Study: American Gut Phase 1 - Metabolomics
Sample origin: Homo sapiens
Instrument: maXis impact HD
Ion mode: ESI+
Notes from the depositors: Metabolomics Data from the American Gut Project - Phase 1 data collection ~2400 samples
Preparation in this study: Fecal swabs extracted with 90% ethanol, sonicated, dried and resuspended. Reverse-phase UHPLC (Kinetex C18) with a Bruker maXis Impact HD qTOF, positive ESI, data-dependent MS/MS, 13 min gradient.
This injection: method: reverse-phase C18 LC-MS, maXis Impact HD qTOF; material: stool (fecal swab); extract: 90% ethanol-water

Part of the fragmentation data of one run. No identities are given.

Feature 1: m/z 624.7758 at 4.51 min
269.9365 = 30
331.9532 = 25
343.1640 = 129
344.1664 = 31
393.9716 = 20
475.9919 = 23
477.9893 = 24
528.1458 = 39
530.1428 = 29
540.0064 = 59
558.0169 = 26
591.3171 = 86
592.3221 = 55
622.0289 = 1000
623.0325 = 188

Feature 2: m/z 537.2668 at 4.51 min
86.0532 = 57
89.0586 = 87
111.0840 = 60
133.0865 = 92
145.1042 = 67
168.1073 = 82
169.1220 = 84
177.1128 = 151
218.1487 = 69
221.1440 = 60
222.0909 = 64
247.1319 = 57
249.1233 = 55
267.1740 = 69
278.2133 = 55
293.0028 = 67
301.1468 = 69
381.2045 = 59
400.1599 = 70
426.2535 = 64
437.2969 = 79
478.6651 = 62
479.2617 = 128
530.2885 = 74
534.3069 = 111
535.3170 = 119
535.3599 = 77
537.2677 = 1000

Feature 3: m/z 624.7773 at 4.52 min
245.9352 = 25
287.9468 = 20
331.9517 = 21
343.1654 = 152
344.1688 = 40
393.9692 = 23
466.2330 = 31
528.1489 = 50
530.1453 = 20
540.0042 = 58
558.0204 = 24
591.3188 = 159
592.3207 = 56
622.0291 = 1000
623.0314 = 171

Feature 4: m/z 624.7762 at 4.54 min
245.9359 = 21
331.9512 = 24
343.1638 = 312
344.1687 = 86
393.9696 = 29
405.0811 = 26
407.0794 = 26
466.2343 = 64
467.2420 = 30
528.1469 = 94
529.1483 = 31
530.1472 = 65
531.1462 = 37
532.1456 = 35
540.0056 = 58
591.3171 = 229
592.3219 = 74
593.3370 = 27
622.0285 = 1000
623.0306 = 196

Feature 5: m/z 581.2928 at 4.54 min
80.0526 = 134
81.0663 = 150
102.0677 = 57
117.0980 = 70
124.0814 = 129
133.0857 = 209
134.0853 = 84
139.1133 = 71
146.0923 = 103
155.0668 = 56
155.0978 = 75
167.1640 = 85
177.1085 = 124
188.1076 = 66
221.1368 = 61
229.0655 = 78
302.1760 = 59
312.1812 = 57
344.0761 = 56
372.1467 = 59
389.1373 = 63
415.1249 = 56
415.6788 = 56
463.1826 = 84
492.2343 = 64
523.2873 = 57
578.3704 = 75
581.2923 = 1000

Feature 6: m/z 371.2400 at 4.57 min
133.0835 = 64
135.0789 = 59
137.0980 = 44
138.0903 = 73
140.0691 = 56
151.0741 = 68
157.1515 = 44
160.0040 = 64
165.0845 = 95
167.1447 = 54
173.0927 = 90
177.1310 = 86
187.1104 = 51
214.9338 = 86
231.0202 = 64
239.1103 = 81
249.9289 = 68
251.1927 = 71
266.0502 = 64
281.1355 = 59
301.2123 = 46
329.1746 = 71
332.9908 = 56
335.2414 = 61
369.1815 = 81
369.2323 = 46
369.3012 = 78
371.2372 = 1000

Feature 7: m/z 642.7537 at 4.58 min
80.0532 = 451
87.0434 = 222
89.0578 = 846
102.0645 = 173
124.0797 = 343
133.0835 = 1000
146.0942 = 205
155.1011 = 141
159.1084 = 111
166.0899 = 122
168.0998 = 127
177.1112 = 489
178.1166 = 200
190.1253 = 205
219.1185 = 135
221.1371 = 351
254.1397 = 197
273.1489 = 184
283.1690 = 119
298.2960 = 114
301.1539 = 146
338.6510 = 116
343.1626 = 349
431.1729 = 216
516.2354 = 168
528.1642 = 116
585.0988 = 143
601.3060 = 116

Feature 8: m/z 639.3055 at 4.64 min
80.0540 = 249
87.0426 = 216
89.0576 = 446
102.0658 = 232
117.0852 = 85
124.0778 = 293
131.0695 = 76
133.0846 = 547
134.0852 = 77
146.0923 = 275
155.0995 = 87
177.1121 = 277
188.1089 = 124
190.1257 = 128
199.1255 = 120
210.1155 = 86
212.1363 = 75
221.1376 = 213
273.1613 = 125
301.1552 = 440
302.1549 = 134
328.1375 = 75
429.1632 = 377
430.1648 = 100
431.1790 = 167
516.2393 = 181
637.2886 = 193
639.3046 = 1000

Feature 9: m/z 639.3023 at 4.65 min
80.0543 = 101
89.0580 = 253
102.0646 = 96
124.0797 = 144
133.0857 = 211
166.0887 = 106
177.1104 = 213
190.1110 = 103
199.1267 = 92
221.1351 = 140
257.1254 = 113
265.1723 = 79
273.1554 = 93
283.1436 = 84
301.1534 = 433
302.1551 = 163
328.0974 = 71
329.1454 = 106
371.1583 = 130
401.1711 = 103
429.1676 = 604
430.1800 = 111
431.1804 = 317
459.2495 = 73
516.2307 = 240
623.0643 = 87
637.2841 = 98
639.3047 = 1000

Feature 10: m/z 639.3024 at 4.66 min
87.0407 = 51
89.0578 = 293
102.0663 = 88
124.0791 = 87
131.0694 = 88
133.0817 = 257
146.0948 = 103
177.1115 = 208
209.1225 = 80
221.1364 = 118
226.1187 = 66
243.1510 = 58
273.1560 = 66
285.1188 = 60
301.1553 = 365
303.1316 = 67
328.1454 = 56
329.1404 = 51
353.1434 = 52
401.1690 = 52
429.1664 = 281
430.1732 = 89
431.1799 = 175
432.1861 = 63
516.2311 = 245
517.2350 = 82
637.2783 = 65
639.3041 = 1000

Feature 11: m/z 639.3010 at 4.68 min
80.0527 = 161
87.0420 = 159
89.0586 = 140
133.0858 = 247
144.0733 = 129
146.0973 = 164
150.0907 = 142
168.1078 = 153
177.1124 = 237
183.1342 = 161
255.1153 = 142
257.1308 = 142
265.1668 = 245
267.1527 = 231
301.1537 = 1000
302.1554 = 258
303.1366 = 191
343.1665 = 142
357.2055 = 161
395.1645 = 142
401.1693 = 229
429.1635 = 290
431.1802 = 336
516.2272 = 269
517.2452 = 156
621.3045 = 132
637.2828 = 379
639.3014 = 729

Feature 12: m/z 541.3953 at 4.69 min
80.0504 = 136
86.0975 = 102
117.0897 = 1000
118.0926 = 171
133.0854 = 124
141.0240 = 105
146.0719 = 108
154.0776 = 108
162.0925 = 108
162.1118 = 559
175.1293 = 727
188.1617 = 130
233.1729 = 298
255.1409 = 108
255.1663 = 168
274.1300 = 108
279.1729 = 140
305.1824 = 124
375.1575 = 105
479.2607 = 102
479.3327 = 130
491.3898 = 102
512.8378 = 117
516.3130 = 117
523.3329 = 117
538.3157 = 114
539.3640 = 127
541.4005 = 451

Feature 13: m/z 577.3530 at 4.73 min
89.0599 = 130
102.0643 = 69
120.0816 = 52
124.0789 = 76
127.0388 = 56
133.0801 = 57
144.0754 = 62
149.1750 = 66
166.0890 = 59
167.1096 = 52
194.0637 = 56
221.1368 = 121
233.1512 = 57
241.0692 = 47
245.1810 = 54
280.0224 = 47
303.1674 = 52
303.8627 = 51
315.1732 = 51
433.2502 = 47
505.3374 = 443
506.3406 = 94
511.3097 = 56
517.7993 = 57
530.0326 = 56
553.1484 = 49
575.3697 = 74
577.3535 = 1000

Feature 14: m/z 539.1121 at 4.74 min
81.0743 = 99
85.0253 = 73
89.0572 = 160
117.0894 = 235
121.0616 = 82
124.9802 = 78
132.0855 = 80
149.0962 = 94
162.1095 = 216
175.1364 = 146
261.0988 = 85
268.1112 = 73
274.0550 = 73
289.1760 = 75
319.1937 = 78
320.9762 = 73
322.1373 = 73
329.0372 = 75
358.1597 = 75
394.1018 = 80
477.2063 = 80
479.3425 = 73
481.2295 = 78
483.2097 = 82
523.3224 = 89
531.1304 = 78
536.2250 = 89
539.1124 = 1000

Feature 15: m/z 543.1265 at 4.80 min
117.0900 = 39
162.1089 = 63
330.1623 = 29
335.0712 = 33
361.1956 = 53
379.0750 = 27
395.1087 = 31
411.0836 = 37
423.0948 = 93
424.1018 = 60
425.1129 = 29
426.0950 = 37
427.0922 = 32
440.0916 = 33
452.1039 = 72
454.0948 = 60
456.1175 = 31
482.1054 = 47
484.1173 = 35
485.1124 = 30
517.3010 = 29
527.3329 = 28
539.1108 = 31
541.0036 = 27
541.0516 = 39
541.1269 = 1000
541.3110 = 42
543.1255 = 577

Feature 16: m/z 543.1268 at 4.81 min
117.0916 = 39
121.0994 = 34
161.0958 = 36
162.1101 = 83
250.1438 = 30
354.0812 = 39
355.0784 = 33
360.1750 = 43
378.0702 = 30
382.0722 = 30
393.0560 = 29
396.1124 = 33
423.0966 = 88
424.0951 = 28
425.0995 = 31
452.0971 = 33
453.1022 = 30
455.1010 = 31
466.1224 = 32
482.1151 = 55
483.1154 = 44
485.1189 = 49
526.1143 = 36
539.1057 = 63
541.0087 = 30
541.1269 = 1000
541.2505 = 50
543.1213 = 539

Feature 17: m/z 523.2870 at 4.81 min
115.0782 = 115
124.0737 = 99
149.0905 = 86
156.0467 = 149
159.1174 = 79
161.1275 = 102
167.0692 = 79
178.9660 = 81
183.1154 = 76
244.0946 = 118
261.1512 = 79
284.0532 = 81
324.7049 = 89
379.2514 = 89
397.1095 = 79
405.2604 = 81
406.9923 = 84
422.9030 = 86
435.2245 = 86
465.2165 = 84
481.2508 = 81
484.2915 = 81
494.2209 = 89
503.3300 = 89
520.3444 = 194
521.2874 = 128
521.3611 = 162
523.2906 = 1000

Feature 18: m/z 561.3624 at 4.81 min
103.0371 = 90
131.0689 = 167
137.0459 = 131
137.1408 = 128
145.0162 = 99
146.0863 = 128
168.1075 = 119
212.1335 = 109
217.1271 = 93
219.1347 = 93
236.0378 = 99
249.1240 = 109
261.1468 = 128
284.2039 = 109
308.1866 = 141
329.1924 = 103
346.2129 = 93
390.1039 = 99
395.2438 = 103
397.1901 = 119
427.2169 = 93
428.2490 = 157
485.2375 = 96
495.7903 = 93
501.3231 = 119
546.3090 = 122
559.3212 = 333
561.3565 = 1000

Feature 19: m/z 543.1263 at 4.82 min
162.1106 = 58
171.1035 = 26
175.1322 = 27
305.1711 = 23
360.1718 = 36
361.1717 = 29
370.0973 = 28
380.0771 = 22
397.1065 = 28
398.1124 = 42
408.1017 = 27
423.0980 = 45
424.1094 = 30
426.0999 = 52
443.0988 = 26
452.1043 = 24
453.1060 = 34
454.1029 = 54
466.1119 = 32
468.0940 = 24
470.0911 = 27
482.1095 = 54
483.1182 = 28
539.1086 = 31
540.1103 = 25
541.1249 = 1000
541.3110 = 25
543.1271 = 422

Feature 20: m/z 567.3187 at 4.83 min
81.0303 = 63
111.0444 = 55
131.0548 = 63
156.0373 = 55
157.0560 = 53
170.0513 = 106
177.1169 = 108
183.9386 = 59
185.1286 = 57
200.0940 = 49
229.0688 = 65
240.1792 = 57
248.1010 = 49
263.1423 = 75
307.1730 = 100
312.1149 = 77
391.1408 = 67
402.3360 = 53
449.1986 = 51
479.2440 = 51
509.3108 = 88
551.3934 = 94
564.3176 = 53
564.3676 = 81
564.9918 = 53
565.3036 = 94
565.3742 = 77
567.3167 = 1000

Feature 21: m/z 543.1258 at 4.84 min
162.1113 = 124
175.1371 = 42
247.9284 = 30
269.1631 = 30
288.1204 = 30
360.1823 = 37
389.0516 = 35
396.1118 = 29
398.1059 = 39
408.1107 = 34
409.1063 = 48
424.0993 = 33
425.1099 = 33
426.1078 = 33
427.0944 = 38
443.1032 = 36
452.1008 = 42
453.0754 = 31
453.1211 = 43
456.0748 = 30
466.1032 = 30
482.1060 = 51
483.1086 = 76
484.1166 = 36
540.1158 = 38
541.0608 = 36
541.1257 = 1000
543.1254 = 408

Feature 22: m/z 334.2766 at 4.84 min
80.0490 = 135
96.0499 = 47
97.0664 = 36
97.1025 = 32
109.1025 = 76
124.1189 = 65
127.1110 = 52
152.0602 = 83
154.0060 = 29
170.0283 = 45
243.1762 = 32
253.1406 = 49
272.1801 = 38
278.7594 = 31
279.2263 = 95
324.0026 = 40
332.2531 = 68
332.6895 = 29
334.2728 = 1000

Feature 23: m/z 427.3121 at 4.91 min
89.0577 = 47
105.0662 = 21
123.0804 = 22
136.1185 = 23
143.0316 = 23
145.0275 = 28
153.0941 = 25
168.1344 = 22
171.1364 = 1000
172.1418 = 162
207.1075 = 21
227.1993 = 21
251.1770 = 21
259.1326 = 32
265.1528 = 21
287.0362 = 25
288.2671 = 22
303.2303 = 23
307.2703 = 25
316.2870 = 21
325.1513 = 27
343.1357 = 33
359.1165 = 25
374.1391 = 28
391.1383 = 28
409.2864 = 40
411.2527 = 21
425.2093 = 30

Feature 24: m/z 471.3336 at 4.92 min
89.0597 = 20
143.0309 = 27
171.1370 = 1000
172.1395 = 49
177.1097 = 36
203.1425 = 21
453.3068 = 155
454.3071 = 72
469.1975 = 38
469.2640 = 25
471.3344 = 22

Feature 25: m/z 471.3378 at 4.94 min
83.0822 = 28
89.0560 = 66
119.0947 = 31
131.0432 = 28
133.0861 = 33
152.0671 = 28
168.1046 = 30
169.0993 = 28
170.0995 = 29
171.1363 = 1000
172.1399 = 77
177.1099 = 88
180.0040 = 27
199.1248 = 26
210.1100 = 27
225.0015 = 66
253.1748 = 27
276.2413 = 29
297.2124 = 27
353.2218 = 26
355.1180 = 26
373.1331 = 26
417.3118 = 28
453.3071 = 234
453.3511 = 28
469.1972 = 64
469.2730 = 71
471.3396 = 65

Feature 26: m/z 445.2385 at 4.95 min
111.1131 = 65
131.0840 = 121
147.1207 = 106
149.1365 = 84
158.9344 = 97
163.0699 = 67
175.1464 = 78
193.1279 = 88
194.0658 = 80
205.1436 = 71
209.1194 = 62
252.0414 = 69
267.1685 = 62
319.1359 = 84
320.2409 = 65
349.1355 = 71
357.1836 = 69
363.3094 = 71
388.3379 = 73
394.2918 = 75
402.1248 = 75
407.1915 = 110
412.3027 = 71
436.5219 = 82
443.2230 = 78
443.2881 = 263
443.3309 = 91
445.2434 = 1000

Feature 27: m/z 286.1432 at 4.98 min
99.0793 = 54
115.0497 = 57
116.0576 = 80
131.0478 = 73
136.0459 = 140
149.0191 = 50
159.1155 = 54
167.0824 = 59
171.0468 = 104
173.0560 = 59
174.0639 = 80
174.0962 = 47
182.0230 = 69
185.0957 = 69
194.0937 = 45
201.0524 = 482
202.0604 = 80
203.0563 = 69
215.1037 = 71
216.1092 = 61
227.0861 = 61
228.1414 = 54
228.2317 = 208
239.1326 = 43
245.1587 = 57
256.0556 = 66
284.1981 = 92
286.1407 = 1000

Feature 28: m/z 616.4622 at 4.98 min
117.0870 = 600
131.0675 = 1000
162.0535 = 367
167.9376 = 395
185.9491 = 478
212.9129 = 400
225.9312 = 322
228.9082 = 694
245.9373 = 378
246.9182 = 428
247.9302 = 339
267.9385 = 572
269.9355 = 406
285.9496 = 539
289.9383 = 505
290.9290 = 372
316.9411 = 355
321.1598 = 339
331.9481 = 778
336.9484 = 355
393.9676 = 672
400.2636 = 355
413.9833 = 745
475.9905 = 611
540.0074 = 600
599.4376 = 478
614.3687 = 322
616.4667 = 983

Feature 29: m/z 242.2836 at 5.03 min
81.0682 = 131
123.1150 = 815
177.9900 = 56
221.0291 = 66
223.1229 = 53
232.8344 = 70
242.2815 = 1000

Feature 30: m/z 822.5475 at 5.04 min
89.0598 = 305
133.0818 = 171
159.0070 = 159
171.1362 = 1000
179.1135 = 159
205.0650 = 268
255.1440 = 232
333.1233 = 207
352.2250 = 195
385.7974 = 183
424.7709 = 195
442.2713 = 159
492.3057 = 159
497.0806 = 256
511.2494 = 293
522.1577 = 299
522.3557 = 165
570.3279 = 226
598.3208 = 165
614.0033 = 232
715.0431 = 165
725.3795 = 244
778.4661 = 165
803.9011 = 244
804.5933 = 165
811.9178 = 165
812.4064 = 201
822.5522 = 884

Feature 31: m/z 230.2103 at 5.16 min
83.0866 = 68
107.0572 = 89
109.1016 = 87
151.1137 = 79
172.9869 = 60
177.0349 = 49
202.2182 = 266
211.1914 = 51
212.1962 = 127
230.2079 = 1000

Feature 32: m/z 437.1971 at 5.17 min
133.1010 = 62
136.0834 = 39
151.1095 = 36
163.1504 = 62
175.0788 = 42
189.0906 = 42
199.1482 = 42
258.9704 = 39
263.9974 = 61
267.0823 = 42
270.1002 = 37
276.9986 = 51
369.0792 = 36
370.1907 = 40
371.1400 = 48
389.1614 = 47
398.3061 = 50
399.3115 = 48
405.1714 = 46
406.1458 = 48
412.1258 = 46
415.1953 = 73
417.2705 = 62
423.1778 = 42
427.1685 = 64
430.1360 = 57
435.2725 = 40
437.1925 = 1000

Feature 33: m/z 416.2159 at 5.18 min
111.0423 = 23
119.0842 = 1000
120.0877 = 108
133.0628 = 23
135.0797 = 151
281.1362 = 32

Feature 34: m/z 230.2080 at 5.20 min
85.0956 = 47
141.1219 = 65
154.9790 = 78
157.0234 = 67
161.9902 = 44
178.9875 = 75
192.8901 = 54
202.2151 = 712
203.2268 = 44
212.0272 = 104
212.2043 = 93
212.2366 = 80
215.1296 = 70
228.2229 = 57
230.2100 = 1000

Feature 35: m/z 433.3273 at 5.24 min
83.0792 = 129
91.0555 = 151
147.1189 = 142
217.1571 = 196
221.1803 = 139
222.9679 = 132
227.1426 = 151
240.9824 = 129
258.9977 = 233
267.2145 = 186
285.1872 = 315
286.1878 = 145
351.1322 = 583
369.1380 = 732
379.2910 = 139
387.1473 = 950
390.1629 = 164
397.3096 = 334
405.1607 = 1000
406.1733 = 205
412.1174 = 164
413.3147 = 151
415.3153 = 328
417.3151 = 230
423.1680 = 208
426.1856 = 129
428.1802 = 262
429.1713 = 136

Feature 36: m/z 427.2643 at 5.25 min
95.0856 = 55
123.1153 = 47
137.1315 = 21
142.0260 = 36
155.0119 = 29
156.0167 = 27
157.0096 = 27
209.1341 = 21
211.1994 = 21
216.0631 = 34
250.0796 = 21
254.2472 = 175
261.1178 = 21
270.3141 = 29
285.1719 = 22
285.2413 = 1000
286.2433 = 356
287.1362 = 40
355.2612 = 30
365.2147 = 103
380.1389 = 25
392.1480 = 22
408.2532 = 146
409.2551 = 55
425.2990 = 36
427.2686 = 140

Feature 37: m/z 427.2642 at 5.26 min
90.0067 = 22
95.0812 = 40
124.0123 = 32
142.0248 = 39
170.8999 = 22
189.1210 = 34
197.0749 = 23
216.0608 = 101
223.1650 = 21
236.1745 = 21
254.2474 = 162
255.2611 = 26
271.1980 = 21
285.2409 = 1000
286.2440 = 263
287.2442 = 37
365.2080 = 129
366.2091 = 48
373.2753 = 21
391.9010 = 21
408.2529 = 139
409.2593 = 73
409.2952 = 23
425.2250 = 41
425.2658 = 41
425.3144 = 28
427.2615 = 177

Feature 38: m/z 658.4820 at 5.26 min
81.0638 = 116
99.0777 = 80
110.0976 = 83
115.0751 = 134
117.0897 = 1000
118.0898 = 181
147.1195 = 86
169.1198 = 134
173.0194 = 101
175.1308 = 457
176.1377 = 220
205.1609 = 101
211.1557 = 95
233.1746 = 368
251.1591 = 86
291.2250 = 220
314.7819 = 116
315.2520 = 119
328.2232 = 131
335.2235 = 83
343.1336 = 163
402.2407 = 101
445.3729 = 95
465.3647 = 116
493.2974 = 113
596.2499 = 113
655.7164 = 131
656.3541 = 107

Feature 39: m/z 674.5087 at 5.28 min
103.0731 = 199
117.0897 = 242
131.0664 = 403
155.0856 = 119
162.0818 = 144
193.1730 = 119
233.1749 = 322
290.2031 = 157
291.2142 = 148
298.0967 = 123
305.1951 = 186
321.1920 = 131
340.2023 = 174
357.1386 = 127
358.1535 = 161
359.1369 = 153
361.2260 = 123
364.2368 = 131
368.2782 = 127
375.2060 = 169
379.1684 = 144
411.1989 = 140
545.8270 = 144
642.3819 = 123
657.4672 = 233
663.2797 = 144
666.0255 = 136
674.5120 = 1000

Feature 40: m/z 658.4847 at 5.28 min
89.0575 = 275
99.0771 = 71
117.0890 = 1000
118.0948 = 243
175.1326 = 958
176.1347 = 98
178.1173 = 101
185.1140 = 95
188.1059 = 124
191.1378 = 77
191.9695 = 106
221.1404 = 90
233.1738 = 418
234.1820 = 77
291.2126 = 135
313.2021 = 98
327.2017 = 74
336.1717 = 108
349.2499 = 103
376.2584 = 74
455.3326 = 98
466.3404 = 87
525.2850 = 127
535.2902 = 103
577.3887 = 132
649.5632 = 74
656.6823 = 79
658.4833 = 220

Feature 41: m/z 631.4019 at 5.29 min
121.1000 = 23
125.0932 = 27
137.0928 = 22
145.1005 = 36
147.1202 = 28
149.1287 = 34
155.0625 = 21
157.0968 = 26
191.1356 = 25
199.1477 = 42
227.1777 = 28
254.1432 = 25
255.1599 = 28
255.2112 = 98
259.2014 = 39
273.2221 = 197
274.2266 = 46
283.2050 = 45
293.0556 = 24
301.2141 = 127
317.2212 = 24
319.2250 = 1000
320.2298 = 159
321.0782 = 22
321.2276 = 52
613.8045 = 21

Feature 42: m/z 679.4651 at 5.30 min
111.1174 = 22
121.0613 = 20
155.1440 = 25
168.0825 = 22
178.1293 = 27
200.1492 = 32
203.0905 = 19
213.1081 = 20
215.0760 = 21
256.2090 = 31
259.1937 = 19
268.1488 = 20
271.1413 = 33
273.2227 = 69
291.2237 = 20
311.1619 = 20
335.1677 = 42
358.1486 = 29
364.2131 = 22
392.1532 = 27
432.2689 = 19
508.2839 = 22
541.1278 = 35
560.0875 = 21
563.3143 = 19
619.0733 = 25
648.3875 = 20
679.4579 = 1000

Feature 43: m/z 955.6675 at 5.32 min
121.0998 = 28
255.2106 = 91
273.2211 = 223
274.2249 = 50
283.2042 = 22
301.2158 = 158
302.2182 = 25
319.2256 = 1000
320.2284 = 196
321.2309 = 21
619.4374 = 35
637.4460 = 183
638.4471 = 77

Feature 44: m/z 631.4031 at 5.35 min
77.0074 = 40
89.0593 = 44
97.0601 = 42
127.0683 = 41
147.1144 = 53
160.0453 = 37
163.1470 = 55
189.1681 = 46
199.1361 = 61
212.1318 = 44
217.1546 = 51
235.1626 = 43
239.1835 = 53
245.1483 = 39
255.2125 = 92
256.2130 = 41
261.2165 = 41
271.1630 = 40
273.2223 = 308
274.2251 = 49
301.2161 = 109
319.2272 = 1000
320.2318 = 177
332.1958 = 55
457.2873 = 60
583.8792 = 42
593.3173 = 42
629.3914 = 40

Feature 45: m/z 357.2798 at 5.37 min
83.0846 = 407
123.0805 = 526
133.0307 = 474
147.1128 = 441
149.0920 = 526
163.1454 = 610
167.1048 = 474
175.1483 = 881
177.1253 = 491
189.0021 = 712
197.1250 = 491
209.1440 = 593
216.1852 = 526
239.1786 = 441
241.1937 = 441
243.2126 = 424
247.1685 = 526
248.1674 = 458
273.2208 = 576
283.2232 = 491
301.2186 = 424
309.2648 = 644
314.1915 = 1000
315.1952 = 474
339.2354 = 627
341.2493 = 593
342.2437 = 509
355.2319 = 610

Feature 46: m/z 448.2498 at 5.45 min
120.9538 = 96
121.0997 = 169
131.0149 = 113
132.0114 = 358
133.1001 = 253
173.1371 = 99
199.1427 = 90
214.1446 = 85
239.1615 = 93
240.9830 = 127
258.9957 = 85
331.0466 = 101
333.0911 = 85
365.1474 = 245
383.1548 = 132
384.1593 = 110
388.2241 = 104
401.1687 = 513
402.2416 = 101
414.1531 = 90
415.2760 = 115
419.1770 = 369
420.1364 = 113
420.1793 = 169
426.1334 = 248
437.1844 = 189
442.1894 = 130
448.2541 = 1000

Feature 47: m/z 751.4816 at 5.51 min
134.0583 = 95
166.0872 = 127
169.0997 = 95
204.0040 = 89
291.2261 = 117
312.1443 = 101
344.2446 = 101
373.2338 = 89
424.2757 = 89
437.1680 = 85
453.2414 = 82
459.3028 = 82
483.2837 = 92
585.8389 = 82
615.3693 = 142
623.2645 = 85
635.0447 = 85
671.3533 = 111
679.4600 = 490
680.4645 = 269
682.3868 = 85
692.8655 = 108
704.9389 = 95
732.3305 = 104
748.8954 = 101
749.4651 = 161
749.9423 = 117
751.4808 = 1000

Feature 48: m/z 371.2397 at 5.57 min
81.0306 = 7
81.0705 = 11
83.0061 = 8
86.9975 = 9
101.0556 = 6
125.0972 = 11
131.0791 = 6
141.1237 = 7
141.9716 = 7
147.0771 = 7
157.1011 = 7
159.1163 = 7
183.1140 = 6
187.1121 = 7
201.0925 = 7
235.1191 = 9
246.1446 = 8
261.1879 = 7
272.1911 = 7
309.2141 = 7
327.1924 = 16
328.2051 = 10
329.1807 = 9
345.2792 = 7
346.2089 = 11
347.1893 = 8
369.2476 = 11
371.2390 = 1000

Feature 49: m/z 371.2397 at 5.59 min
118.0694 = 30
120.0831 = 39
133.0849 = 22
145.0981 = 27
157.1016 = 30
177.1132 = 30
200.1752 = 19
213.9168 = 28
214.8943 = 26
226.9380 = 21
267.1757 = 19
273.2208 = 31
284.2532 = 29
285.1068 = 28
289.9872 = 29
291.1839 = 23
294.9383 = 18
296.6980 = 33
311.2974 = 26
326.2529 = 23
329.1967 = 51
337.2471 = 20
355.1771 = 23
369.1751 = 28
369.2193 = 22
369.2448 = 27
369.4050 = 20
371.2386 = 1000

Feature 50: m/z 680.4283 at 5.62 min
117.1488 = 24
120.0875 = 22
133.0860 = 58
175.0995 = 26
227.2065 = 22
247.2033 = 21
276.1559 = 24
300.2001 = 24
349.1812 = 38
371.1551 = 50
372.1646 = 22
441.2213 = 40
442.2259 = 24
464.2519 = 24
507.2795 = 108
507.7347 = 24
508.2696 = 21
551.9728 = 27
561.2595 = 30
562.2880 = 26
621.2831 = 22
622.1060 = 26
664.7569 = 21
675.3550 = 26
677.3430 = 35
677.4551 = 40
678.4733 = 34
680.4255 = 1000

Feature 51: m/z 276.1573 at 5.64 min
152.0072 = 57
164.0404 = 40
182.1601 = 62
186.0775 = 64
187.0960 = 53
202.1199 = 170
203.1275 = 113
207.1362 = 47
220.0983 = 143
228.9799 = 87
234.0988 = 45
239.1688 = 66
260.1271 = 385
261.1347 = 149
276.1602 = 1000
